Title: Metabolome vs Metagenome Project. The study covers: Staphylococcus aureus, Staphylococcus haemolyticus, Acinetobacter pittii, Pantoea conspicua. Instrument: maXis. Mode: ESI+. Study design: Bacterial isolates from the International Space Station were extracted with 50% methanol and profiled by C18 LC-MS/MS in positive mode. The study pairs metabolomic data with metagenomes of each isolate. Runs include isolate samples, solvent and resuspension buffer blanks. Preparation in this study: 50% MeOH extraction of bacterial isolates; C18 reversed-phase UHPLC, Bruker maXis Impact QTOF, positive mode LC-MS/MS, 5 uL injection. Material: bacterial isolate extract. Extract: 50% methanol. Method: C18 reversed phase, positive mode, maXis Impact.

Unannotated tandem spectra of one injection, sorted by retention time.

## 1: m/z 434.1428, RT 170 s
231.0662; 404
203.0737; 391
148.0385; 825
143.0975; 279
130.0304; 802
129.0823; 837
120.0622; 999
102.0386; 399
84.0680; 559
84.0316; 372

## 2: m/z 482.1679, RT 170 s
213.0644; 569
185.1363; 700
177.0759; 396
171.0516; 477
155.0583; 486
136.0565; 432
129.0826; 999
120.0630; 997
110.0542; 769
86.0833; 470

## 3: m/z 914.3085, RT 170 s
914.3095; 999
699.2312; 374
698.2299; 645
680.2208; 166
670.2388; 253
586.1642; 148
585.1600; 278
355.1069; 167
217.0861; 159
129.0828; 142

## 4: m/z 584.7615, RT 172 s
584.7601; 142
568.2233; 177
325.1743; 258
276.1136; 195
227.1243; 125
226.1208; 999
213.1274; 170
185.1365; 855
129.0824; 656
86.0827; 159

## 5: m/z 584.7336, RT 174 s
568.1937; 157
325.1568; 225
244.0442; 143
227.1119; 140
226.1098; 999
213.1173; 161
185.1279; 669
173.0195; 177
129.0764; 564
86.0788; 209

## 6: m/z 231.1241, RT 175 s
184.0805; 267
183.0771; 999
167.0249; 200
155.0867; 527
138.0635; 246
101.0493; 200
99.0742; 213
98.0049; 195
97.0536; 179
85.0231; 317

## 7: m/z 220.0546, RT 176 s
177.1019; 164
172.0602; 553
150.0262; 256
135.0648; 195
133.0052; 873
127.0643; 150
126.0639; 999
104.0322; 748
102.0350; 207
96.0592; 418

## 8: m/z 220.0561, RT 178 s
172.0612; 491
150.0262; 403
134.0058; 235
133.0054; 999
126.0666; 383
106.0267; 260
104.0332; 672
98.0764; 267
96.0601; 321
92.0326; 198

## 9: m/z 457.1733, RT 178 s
242.0333; 142
231.1233; 284
227.0563; 250
209.0493; 978
199.0676; 492
197.0882; 275
181.0605; 999
169.0990; 639
129.0755; 207
120.0559; 153

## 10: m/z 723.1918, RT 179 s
723.1915; 999
625.2338; 414
624.1420; 281
526.1851; 381
478.2092; 188
379.1599; 526
280.1109; 201
197.0903; 544
183.1138; 207
169.1014; 251

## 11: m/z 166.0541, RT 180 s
142.0122; 129
139.1019; 129
124.0622; 172
122.0564; 197
121.0554; 233
120.0574; 999
108.0594; 248
103.0342; 872
91.0385; 288
50.9364; 130

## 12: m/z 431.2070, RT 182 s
229.0962; 304
203.1191; 185
202.1068; 135
201.1039; 999
184.0791; 86
183.0969; 88
155.1024; 99
129.0884; 111
120.0686; 87
86.0877; 305
